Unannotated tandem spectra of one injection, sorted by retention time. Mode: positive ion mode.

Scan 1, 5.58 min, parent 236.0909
135.082 [1000]
98.975 [507]
107.089 [470]
110.974 [433]
200.927 [373]
188.965 [346]
119.084 [336]
133.040 [332]
158.034 [332]
115.032 [327]
142.955 [318]
222.946 [318]
197.916 [313]
233.757 [309]
155.061 [300]
124.994 [290]
131.089 [290]
174.914 [290]
101.997 [286]
147.005 [286]
136.989 [277]
152.955 [277]
193.943 [277]
212.017 [277]
232.964 [277]
186.921 [267]
190.959 [267]
200.954 [267]
114.035 [258]
169.050 [258]
198.923 [258]
221.037 [258]
142.972 [249]
136.082 [244]
192.908 [244]
194.970 [244]

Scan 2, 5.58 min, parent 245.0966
135.082 [1000]
107.087 [628]
140.989 [476]
169.056 [427]
110.976 [354]
178.057 [330]
230.929 [304]
141.037 [298]
173.012 [288]
124.992 [257]
134.029 [236]
185.014 [225]
172.064 [220]
212.922 [217]
239.060 [204]
102.019 [202]
191.038 [202]
160.032 [191]
96.025 [188]
173.142 [188]
98.975 [186]
181.071 [186]
133.049 [181]
115.964 [178]
156.049 [178]
201.948 [178]
100.971 [175]
194.915 [175]
119.086 [173]
158.993 [173]
208.934 [173]
161.055 [170]
135.040 [167]
210.915 [162]
235.066 [162]
165.005 [160]

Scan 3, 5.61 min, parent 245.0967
135.082 [1000]
107.087 [631]
110.977 [387]
140.987 [331]
98.977 [329]
191.040 [276]
154.048 [259]
172.067 [237]
155.000 [235]
160.047 [205]
105.072 [198]
119.087 [179]
124.991 [172]
199.937 [145]
156.046 [142]
202.911 [140]
150.049 [138]
181.070 [136]
96.021 [131]
123.036 [121]
142.042 [119]
231.932 [119]
147.039 [118]
119.025 [116]
204.917 [114]
143.008 [113]
138.035 [111]
229.080 [111]
136.996 [109]
141.038 [109]
171.002 [109]
239.931 [109]
221.038 [107]
144.003 [106]
125.024 [104]
128.988 [104]

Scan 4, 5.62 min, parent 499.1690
143.000 [1000]
437.200 [631]
124.992 [567]
471.168 [517]
259.071 [470]
365.100 [443]
185.012 [413]
453.162 [403]
438.202 [362]
233.052 [349]
277.082 [322]
499.173 [319]
401.841 [312]
295.088 [299]
489.187 [299]
454.160 [289]
195.112 [255]
235.066 [252]
414.851 [248]
355.116 [235]
161.018 [232]
283.936 [232]
381.380 [232]
328.104 [228]
437.258 [228]
424.866 [221]
110.070 [218]
292.143 [218]
297.889 [218]
191.036 [215]
289.085 [215]
319.054 [211]
373.969 [208]
459.046 [205]
94.987 [198]
100.937 [198]

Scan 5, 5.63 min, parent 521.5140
451.488 [1000]
507.508 [687]
404.479 [460]
413.348 [460]
442.482 [460]
415.492 [454]
498.995 [454]
417.844 [429]
418.792 [429]
386.973 [423]
422.822 [423]
390.863 [417]
425.490 [411]
119.086 [405]
376.854 [399]
489.488 [399]
259.108 [380]
491.499 [380]
140.142 [374]
150.967 [368]
477.284 [368]
374.092 [362]
457.836 [362]
480.989 [362]
409.836 [344]
503.198 [344]
519.294 [344]
516.816 [337]
519.207 [337]
433.491 [331]
390.100 [325]
424.480 [325]
439.203 [325]
498.499 [325]
438.211 [313]
481.486 [307]

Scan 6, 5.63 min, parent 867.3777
453.173 [1000]
454.172 [302]
455.179 [238]
776.180 [189]
607.304 [177]
764.019 [177]
173.087 [166]
222.085 [166]
359.027 [166]
780.049 [159]
187.079 [156]
678.383 [153]
101.071 [148]
345.210 [148]
428.274 [148]
829.902 [143]
779.144 [141]
675.287 [138]
157.137 [135]
639.309 [135]
187.106 [128]
371.875 [120]
753.718 [120]
415.204 [118]
676.135 [118]
716.679 [118]
456.151 [115]
742.228 [115]
310.211 [113]
747.366 [113]
758.638 [113]
827.879 [113]
834.644 [113]
164.080 [110]
588.390 [107]
736.740 [105]

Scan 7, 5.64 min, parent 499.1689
437.197 [1000]
185.015 [568]
259.071 [511]
144.983 [490]
203.023 [453]
279.064 [374]
202.109 [363]
310.380 [358]
332.038 [347]
449.785 [347]
482.797 [347]
231.993 [332]
263.060 [332]
143.004 [326]
404.211 [326]
277.080 [321]
283.091 [321]
337.087 [321]
439.222 [321]
251.062 [305]
365.143 [305]
366.098 [305]
135.003 [300]
255.144 [300]
365.097 [300]
489.201 [295]
301.078 [290]
269.081 [284]
356.843 [284]
249.039 [279]
293.064 [279]
242.912 [274]
195.941 [268]
385.393 [263]
403.439 [263]
150.068 [258]

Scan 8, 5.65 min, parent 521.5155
451.491 [1000]
498.496 [658]
442.486 [500]
437.198 [475]
399.364 [393]
433.980 [377]
404.999 [362]
481.002 [357]
244.061 [352]
395.486 [332]
510.510 [332]
417.868 [326]
426.792 [316]
300.099 [311]
335.160 [311]
438.180 [311]
430.852 [296]
254.976 [291]
394.859 [291]
424.472 [281]
462.994 [281]
404.490 [271]
480.477 [271]
229.188 [265]
400.801 [265]
425.482 [265]
489.489 [265]
426.488 [255]
329.233 [250]
330.965 [250]
413.219 [250]
451.995 [250]
457.261 [250]
390.202 [245]
386.477 [235]
211.071 [230]

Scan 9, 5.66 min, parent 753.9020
136.076 [1000]
120.065 [811]
215.138 [716]
343.218 [574]
438.205 [574]
437.193 [567]
316.210 [521]
341.159 [466]
439.725 [466]
129.053 [453]
414.172 [432]
569.514 [419]
187.148 [399]
283.132 [392]
590.250 [392]
294.693 [385]
337.127 [385]
532.299 [385]
639.787 [378]
284.129 [358]
474.269 [351]
519.942 [351]
666.395 [351]
560.130 [344]
120.085 [331]
267.120 [324]
690.734 [324]
559.000 [318]
132.913 [311]
594.818 [311]
363.221 [304]
671.744 [304]
414.012 [297]
418.210 [297]
487.778 [297]
599.292 [297]

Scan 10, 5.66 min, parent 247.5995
135.080 [1000]
107.087 [605]
136.086 [317]
140.988 [276]
98.975 [275]
134.034 [185]
119.083 [170]
191.042 [160]
120.089 [159]
110.975 [157]
166.938 [144]
136.051 [138]
136.999 [134]
156.045 [128]
133.067 [126]
105.026 [123]
182.943 [120]
141.065 [106]
160.927 [106]
96.025 [104]
123.038 [103]
143.034 [101]
144.059 [101]
173.939 [100]
185.014 [100]
191.949 [100]
128.986 [98]
142.048 [98]
132.059 [97]
167.003 [91]
143.002 [90]
141.040 [88]
187.117 [88]
217.090 [88]
147.036 [87]
170.058 [87]

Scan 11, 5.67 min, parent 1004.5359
414.171 [1000]
283.133 [523]
944.013 [449]
415.182 [353]
513.245 [259]
514.235 [175]
136.072 [163]
416.191 [163]
824.241 [156]
871.683 [156]
295.107 [148]
775.670 [143]
702.324 [138]
860.788 [136]
995.926 [133]
120.065 [131]
901.124 [131]
948.772 [128]
992.569 [128]
481.879 [126]
899.786 [123]
923.612 [111]
191.107 [109]
438.215 [109]
453.210 [109]
265.123 [101]
497.225 [101]
701.303 [99]
215.144 [96]
951.662 [96]
751.365 [94]
868.759 [94]
946.016 [91]
919.582 [89]
985.990 [86]
396.168 [84]

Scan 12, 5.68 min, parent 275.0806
135.082 [1000]
134.942 [680]
216.972 [673]
212.920 [526]
214.940 [500]
228.926 [494]
214.919 [481]
162.938 [461]
156.049 [442]
200.974 [442]
216.942 [442]
230.960 [436]
180.954 [417]
186.910 [417]
196.917 [417]
91.065 [410]
174.901 [404]
193.974 [404]
231.929 [404]
146.995 [397]
169.063 [397]
191.945 [385]
234.927 [378]
243.102 [378]
184.081 [372]
205.987 [372]
222.943 [372]
243.906 [372]
110.976 [365]
232.940 [365]
221.927 [359]
269.039 [359]
113.000 [353]
155.003 [353]
234.951 [353]
119.086 [346]

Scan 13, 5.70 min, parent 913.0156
374.221 [1000]
261.148 [713]
779.399 [639]
487.338 [621]
243.132 [565]
779.744 [565]
496.209 [500]
802.718 [481]
187.041 [463]
842.632 [463]
631.363 [435]
771.685 [398]
848.483 [389]
439.658 [380]
782.453 [370]
314.093 [352]
617.380 [352]
728.343 [352]
783.444 [352]
837.619 [352]
104.106 [343]
617.345 [343]
640.265 [333]
873.105 [333]
631.413 [306]
756.282 [296]
819.039 [296]
741.686 [287]
745.713 [287]
850.693 [250]
881.133 [250]
487.307 [241]
902.540 [241]
556.152 [231]
552.226 [213]
564.755 [213]

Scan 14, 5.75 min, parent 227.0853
135.080 [1000]
169.053 [915]
168.949 [661]
98.976 [644]
101.951 [610]
165.939 [610]
194.940 [593]
206.096 [551]
107.086 [534]
124.995 [534]
149.056 [508]
143.954 [500]
133.069 [483]
200.094 [483]
140.978 [466]
155.058 [466]
186.943 [466]
111.016 [458]
143.925 [458]
110.976 [449]
143.995 [449]
162.005 [449]
182.935 [449]
186.962 [449]
166.958 [441]
173.926 [441]
174.946 [441]
108.087 [432]
160.029 [432]
160.987 [424]
202.965 [424]
212.934 [424]
186.109 [407]
96.993 [398]
120.950 [398]
184.962 [398]

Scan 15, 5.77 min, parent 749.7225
277.161 [1000]
249.162 [570]
136.078 [550]
348.199 [371]
250.166 [332]
419.233 [329]
437.197 [295]
518.293 [256]
184.079 [231]
349.201 [199]
473.296 [174]
723.035 [162]
602.780 [157]
655.375 [157]
421.231 [155]
519.312 [150]
492.532 [147]
249.131 [145]
667.824 [145]
546.810 [142]
555.753 [140]
585.449 [140]
606.225 [140]
129.048 [138]
278.158 [138]
495.784 [135]
420.219 [133]
643.083 [133]
411.279 [128]
692.173 [125]
745.610 [125]
644.704 [123]
354.153 [118]
438.215 [118]
335.179 [115]
392.245 [115]

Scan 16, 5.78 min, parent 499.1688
233.052 [1000]
337.100 [1000]
471.168 [903]
365.096 [861]
247.067 [782]
136.992 [758]
383.114 [751]
191.041 [746]
319.089 [727]
209.054 [703]
453.180 [673]
311.256 [661]
251.069 [648]
184.073 [570]
454.154 [563]
185.080 [558]
231.026 [527]
321.897 [521]
355.109 [509]
319.098 [497]
235.069 [491]
112.989 [485]
277.075 [467]
202.107 [461]
259.069 [461]
275.062 [461]
135.081 [455]
418.336 [455]
110.975 [412]
185.014 [406]
319.904 [406]
278.971 [400]
124.992 [394]
351.003 [394]
98.979 [388]
249.031 [388]

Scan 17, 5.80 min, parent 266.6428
135.082 [1000]
169.054 [461]
107.087 [382]
140.989 [248]
155.002 [194]
203.025 [177]
185.013 [173]
178.059 [170]
156.045 [145]
114.037 [144]
110.977 [137]
160.051 [137]
150.048 [135]
251.065 [130]
133.043 [126]
112.995 [121]
147.040 [121]
184.078 [117]
180.964 [115]
91.052 [113]
185.077 [113]
191.043 [102]
133.081 [100]
145.052 [89]
123.030 [88]
141.043 [86]
160.027 [83]
129.027 [82]
129.044 [79]
131.002 [78]
194.143 [78]
201.948 [78]
131.041 [77]
133.066 [77]
135.105 [77]
145.021 [77]

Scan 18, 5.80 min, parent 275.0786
169.052 [1000]
135.080 [783]
107.085 [541]
234.955 [448]
162.942 [356]
136.083 [345]
131.004 [313]
180.050 [299]
225.025 [281]
209.055 [260]
244.930 [256]
148.989 [253]
125.026 [249]
141.037 [249]
170.050 [249]
216.881 [249]
221.934 [249]
134.945 [242]
216.942 [235]
124.988 [231]
198.925 [231]
244.905 [231]
251.909 [231]
115.006 [228]
146.831 [224]
170.965 [224]
200.041 [224]
212.917 [224]
252.965 [224]
206.956 [221]
216.907 [217]
98.981 [214]
156.046 [214]
160.049 [214]
94.981 [210]
99.989 [210]

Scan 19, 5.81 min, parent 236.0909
135.085 [1000]
216.937 [976]
107.085 [823]
168.928 [782]
124.098 [645]
136.085 [637]
128.042 [589]
99.046 [548]
132.978 [548]
165.944 [548]
109.099 [541]
116.035 [541]
159.004 [541]
183.935 [516]
202.939 [508]
134.942 [500]
204.024 [476]
97.066 [460]
125.963 [460]
155.001 [460]
171.961 [460]
147.077 [452]
166.958 [452]
99.985 [436]
177.101 [436]
140.989 [427]
198.917 [419]
98.977 [411]
203.025 [411]
227.093 [395]
221.057 [387]
161.058 [379]
227.058 [379]
185.021 [371]
187.022 [363]
209.032 [355]

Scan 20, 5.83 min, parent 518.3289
184.074 [1000]
104.109 [453]
337.277 [287]
163.087 [203]
437.216 [195]
269.078 [182]
359.680 [182]
112.960 [174]
143.008 [166]
402.855 [166]
383.057 [163]
390.831 [161]
426.321 [161]
420.509 [158]
453.159 [158]
500.145 [158]
319.976 [155]
153.021 [150]
296.030 [150]
189.984 [147]
311.259 [147]
343.128 [147]
331.947 [145]
293.069 [140]
370.878 [140]
471.162 [140]
125.003 [137]
341.879 [137]
420.019 [137]
457.238 [137]
458.235 [137]
146.978 [134]
191.028 [134]
384.082 [134]
105.073 [132]
111.081 [132]

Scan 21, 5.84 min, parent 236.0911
107.087 [1000]
110.978 [991]
135.082 [974]
136.085 [850]
98.975 [805]
155.927 [743]
105.076 [690]
128.990 [664]
128.944 [646]
150.972 [646]
123.032 [637]
148.064 [637]
114.037 [628]
195.938 [602]
134.945 [593]
191.077 [584]
163.029 [575]
174.949 [575]
172.068 [566]
91.056 [558]
147.044 [558]
200.945 [558]
204.926 [540]
191.943 [531]
203.927 [531]
167.916 [522]
192.958 [522]
164.930 [513]
196.005 [513]
163.958 [504]
145.960 [496]
151.114 [496]
133.042 [487]
161.946 [487]
182.935 [487]
160.054 [478]

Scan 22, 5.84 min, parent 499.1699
185.013 [1000]
337.100 [858]
231.021 [816]
471.178 [774]
110.977 [736]
155.003 [561]
438.196 [561]
98.976 [527]
453.162 [515]
261.056 [498]
233.055 [494]
454.174 [485]
217.062 [477]
186.016 [452]
293.080 [427]
251.060 [418]
249.046 [410]
307.092 [393]
319.085 [393]
191.041 [372]
325.097 [360]
345.847 [322]
289.081 [305]
325.349 [305]
235.064 [297]
272.892 [297]
119.088 [289]
265.077 [289]
323.857 [289]
346.343 [289]
336.291 [284]
411.869 [272]
472.175 [272]
124.994 [268]
144.988 [268]
277.081 [264]

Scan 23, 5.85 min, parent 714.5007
282.282 [1000]
283.284 [195]
300.291 [146]
413.271 [91]
284.288 [62]
178.071 [54]
685.894 [48]
247.256 [47]
339.184 [43]
281.279 [42]
119.088 [41]
135.088 [41]
255.106 [41]
282.141 [41]
264.267 [40]
578.033 [40]

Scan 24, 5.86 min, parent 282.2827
136.933 [1000]
154.943 [496]
269.915 [473]
192.956 [309]
282.286 [301]
250.927 [293]
201.928 [285]
230.930 [262]
261.037 [254]
135.089 [238]
221.922 [227]
212.983 [223]
215.945 [219]
232.961 [219]
206.879 [215]
262.253 [211]
268.136 [207]
239.950 [199]
194.917 [195]
264.262 [195]
118.928 [191]
229.987 [191]
270.926 [191]
107.086 [188]
121.016 [184]
210.967 [184]
202.175 [180]
228.995 [180]
238.949 [176]
253.085 [176]
265.016 [176]
194.082 [172]
229.077 [172]
172.962 [164]
150.042 [156]
217.988 [156]

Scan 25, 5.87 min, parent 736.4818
437.203 [1000]
375.927 [561]
322.267 [496]
597.238 [482]
608.349 [482]
518.568 [475]
343.128 [460]
552.077 [460]
139.033 [453]
230.038 [453]
574.731 [432]
644.007 [432]
282.957 [417]
502.801 [396]
466.801 [388]
521.132 [388]
662.235 [388]
104.111 [381]
387.228 [381]
697.067 [381]
473.247 [374]
534.271 [374]
471.188 [367]
663.470 [353]
686.087 [345]
551.618 [331]
157.015 [324]
565.848 [324]
612.297 [324]
613.317 [324]
526.370 [309]
585.136 [309]
643.861 [309]
439.195 [295]
516.332 [295]
579.809 [295]

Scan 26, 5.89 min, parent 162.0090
146.085 [1000]
142.986 [713]
133.982 [459]
156.967 [443]
97.959 [384]
148.110 [357]
119.967 [346]
140.033 [346]
116.934 [335]
122.029 [335]
133.076 [330]
124.978 [319]
134.102 [319]
135.103 [319]
134.940 [303]
106.961 [292]
118.934 [292]
105.075 [254]
120.085 [227]
145.091 [205]
102.926 [173]

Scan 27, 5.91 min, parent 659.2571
497.207 [1000]
479.193 [805]
480.196 [348]
498.205 [321]
481.193 [286]
305.988 [206]
358.161 [187]
590.569 [187]
464.876 [184]
499.205 [182]
518.228 [158]
482.216 [155]
498.486 [155]
231.142 [147]
488.204 [144]
296.884 [142]
474.815 [136]
480.672 [136]
542.106 [134]
516.223 [128]
548.757 [126]
638.288 [126]
583.101 [123]
365.139 [120]
479.114 [118]
568.147 [118]
583.140 [118]
228.089 [115]
465.207 [115]
343.132 [112]
438.219 [112]
477.712 [112]
501.182 [112]
585.049 [107]
479.440 [104]
562.152 [102]

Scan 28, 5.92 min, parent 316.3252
316.324 [1000]
298.313 [550]
106.087 [467]
136.936 [331]
298.931 [261]
107.089 [258]
141.042 [244]
288.906 [214]
267.917 [211]
214.916 [192]
251.906 [189]
216.890 [181]
105.032 [175]
260.908 [172]
228.920 [169]
277.898 [164]
102.089 [161]
104.108 [161]
218.908 [161]
272.928 [161]
299.315 [161]
170.916 [158]
243.903 [158]
125.004 [156]
201.024 [156]
116.980 [153]
192.963 [153]
237.929 [153]
118.925 [147]
170.963 [147]
163.020 [144]
249.099 [144]
293.915 [144]
242.922 [139]
122.100 [136]
248.886 [136]

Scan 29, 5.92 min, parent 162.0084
106.966 [1000]
134.102 [964]
120.957 [818]
145.080 [609]
115.969 [600]
101.951 [591]
140.971 [591]
145.057 [573]
133.984 [545]
104.031 [527]
115.998 [527]
135.110 [527]
134.944 [518]
124.978 [500]
135.945 [427]
122.897 [354]
126.970 [345]
104.009 [336]
146.082 [273]
160.097 [218]

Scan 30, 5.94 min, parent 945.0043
945.012 [1000]
635.776 [856]
800.858 [660]
724.808 [577]
714.983 [546]
361.282 [484]
769.889 [484]
672.379 [474]
829.420 [474]
484.246 [454]
853.918 [412]
324.244 [402]
828.681 [402]
814.466 [392]
822.648 [392]
815.710 [382]
877.114 [382]
800.650 [371]
417.234 [361]
323.266 [351]
645.017 [340]
772.166 [330]
498.210 [320]
414.263 [309]
878.111 [309]
886.564 [258]
849.086 [237]
802.115 [113]
438.203 [93]

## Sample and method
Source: Homo sapiens
Instrument: maXis
Method: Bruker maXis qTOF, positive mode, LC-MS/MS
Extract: ethyl acetate then methanol
Material: sputum
Clinical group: cystic fibrosis
Project: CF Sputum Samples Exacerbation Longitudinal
